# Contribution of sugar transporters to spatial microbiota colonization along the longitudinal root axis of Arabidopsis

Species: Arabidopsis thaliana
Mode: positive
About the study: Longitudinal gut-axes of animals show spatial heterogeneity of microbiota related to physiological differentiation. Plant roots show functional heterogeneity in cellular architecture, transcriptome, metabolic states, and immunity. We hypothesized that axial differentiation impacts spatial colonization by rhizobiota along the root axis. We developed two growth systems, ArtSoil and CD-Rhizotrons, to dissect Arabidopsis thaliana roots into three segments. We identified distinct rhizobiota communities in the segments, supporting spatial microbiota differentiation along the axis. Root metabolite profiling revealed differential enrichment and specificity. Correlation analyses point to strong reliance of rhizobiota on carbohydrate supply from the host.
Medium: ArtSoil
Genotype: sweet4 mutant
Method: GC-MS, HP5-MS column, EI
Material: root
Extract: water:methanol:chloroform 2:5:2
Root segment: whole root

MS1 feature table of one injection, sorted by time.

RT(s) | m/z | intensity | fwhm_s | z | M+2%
514 | 188.1 | 4.0e3 | 1 | - | -
514 | 115.0 | 3.8e3 | 2 | - | -
514 | 263.1 | 3.5e3 | 1 | - | -
514 | 158.1 | 2.8e3 | 1 | - | -
514 | 116.0 | 2.6e3 | 2 | - | -
514 | 119.0 | 2.4e3 | 2 | - | -
514 | 143.9 | 1.9e3 | 2 | - | -
515 | 259.0 | 3.1e3 | 2 | 1 | 18
515 | 89.0 | 2.2e3 | 2 | - | -
515 | 189.0 | 2.0e3 | 2 | - | -
515 | 128.0 | 2.7e3 | 2 | - | -
515 | 180.0 | 2.7e3 | 2 | - | -
517 | 232.1 | 3.0e3 | 1 | 1 | 10
518 | 258.0 | 1.7e3 | 1 | 1 | -
518 | 173.1 | 5.2e3 | 1 | - | -
518 | 99.0 | 4.6e3 | 2 | - | -
518 | 128.1 | 4.3e3 | 2 | - | -
518 | 156.1 | 3.9e3 | 2 | - | -
518 | 155.1 | 2.8e3 | 2 | - | -
518 | 83.0 | 2.7e3 | 3 | - | -
518 | 98.0 | 2.1e3 | 3 | - | -
519 | 97.0 | 2.7e3 | 3 | - | -
519 | 112.0 | 2.1e3 | 3 | - | -
519 | 84.1 | 5.0e3 | 3 | - | -
519 | 129.0 | 1.4e4 | 2 | - | -
519 | 203.0 | 1.3e4 | 2 | - | -
519 | 101.0 | 9.4e3 | 2 | - | -
519 | 294.1 | 1.8e3 | 1 | - | -
519 | 171.0 | 1.5e3 | 2 | - | -
519 | 89.0 | 1.2e4 | 2 | - | -
519 | 104.0 | 1.2e4 | 2 | - | -
519 | 70.0 | 8.4e3 | 2 | - | -
519 | 217.1 | 7.2e3 | 1 | - | -
519 | 113.0 | 7.0e3 | 2 | - | -
519 | 373.1 | 6.8e3 | 2 | 1 | 21
519 | 293.1 | 5.2e3 | 1 | - | -
519 | 88.0 | 3.6e3 | 2 | - | -
519 | 241.0 | 3.3e3 | 2 | 1 | -
519 | 311.1 | 1.8e3 | 2 | - | -
519 | 174.0 | 1.8e3 | 2 | - | -
519 | 197.0 | 1.3e4 | 2 | 1 | -
519 | 178.0 | 1.3e4 | 2 | - | -
519 | 107.0 | 1.3e4 | 2 | 1 | 22
519 | 116.0 | 1.3e4 | 2 | - | -
519 | 145.0 | 1.1e4 | 2 | - | -
519 | 239.0 | 1.1e4 | 2 | 1 | -
519 | 120.0 | 1.0e4 | 2 | - | -
519 | 180.0 | 9.4e3 | 2 | - | -
519 | 175.0 | 9.0e3 | 2 | - | -
519 | 161.0 | 6.6e3 | 2 | - | -
519 | 176.0 | 6.4e3 | 2 | - | -
519 | 91.0 | 6.0e3 | 2 | - | -
519 | 102.0 | 6.0e3 | 2 | - | -
519 | 287.0 | 5.5e3 | 2 | 1 | 6
519 | 105.9 | 4.5e3 | 2 | - | -
519 | 237.0 | 4.1e3 | 1 | - | -
519 | 387.1 | 3.6e3 | 1 | 1 | 27
519 | 93.0 | 2.6e3 | 3 | - | -
519 | 295.1 | 2.2e3 | 2 | - | -
519 | 359.0 | 1.8e3 | 2 | 1 | 28
519 | 281.0 | 1.7e3 | 3 | - | -
519 | 81.0 | 1.7e3 | 3 | - | -
519 | 94.9 | 1.7e3 | 3 | - | -
520 | 297.1 | 6.5e3 | 2 | - | -
520 | 60.1 | 5.5e3 | 2 | - | -
520 | 89.8 | 4.7e3 | 2 | - | -
520 | 96.0 | 3.3e3 | 2 | - | -
520 | 143.0 | 2.9e3 | 2 | - | -
520 | 252.0 | 2.8e3 | 1 | - | -
520 | 92.0 | 2.2e3 | 2 | - | -
520 | 161.9 | 1.9e3 | 2 | - | -
520 | 312.1 | 1.6e3 | 1 | - | -
520 | 111.0 | 1.8e3 | 3 | - | -
521 | 280.1 | 1.5e3 | 2 | - | -
522 | 175.0 | 3.2e3 | 2 | 1 | -
522 | 238.0 | 2.3e3 | 2 | - | -
522 | 224.0 | 3.4e3 | 2 | - | -
522 | 254.0 | 2.6e3 | 2 | - | -
522 | 217.0 | 2.3e3 | 2 | - | -
523 | 286.0 | 2.0e3 | 1 | - | -
523 | 146.1 | 1.3e4 | 2 | - | -
523 | 144.0 | 4.1e3 | 2 | - | -
524 | 101.0 | 6.7e3 | 2 | - | -
524 | 85.0 | 4.5e3 | 2 | - | -
524 | 116.0 | 4.0e3 | 2 | - | -
524 | 82.0 | 1.7e3 | 4 | - | -
524 | 129.1 | 7.5e3 | 2 | - | -
524 | 99.0 | 2.1e3 | 6 | - | -
525 | 181.0 | 1.3e4 | 2 | 1 | -
525 | 155.0 | 9.9e3 | 2 | 1 | 8
525 | 171.0 | 7.5e3 | 1 | 1 | -
525 | 163.0 | 4.0e3 | 1 | 1 | -
525 | 164.9 | 2.1e3 | 2 | - | -
525 | 136.9 | 3.6e3 | 2 | 1 | -
527 | 211.1 | 5.4e3 | 2 | 1 | 10
527 | 83.0 | 2.5e3 | 2 | - | -
527 | 236.0 | 1.6e3 | 2 | - | -
527 | 68.1 | 2.9e3 | 2 | - | -
527 | 265.0 | 1.7e3 | 2 | - | -
527 | 185.0 | 1.6e3 | 2 | - | -
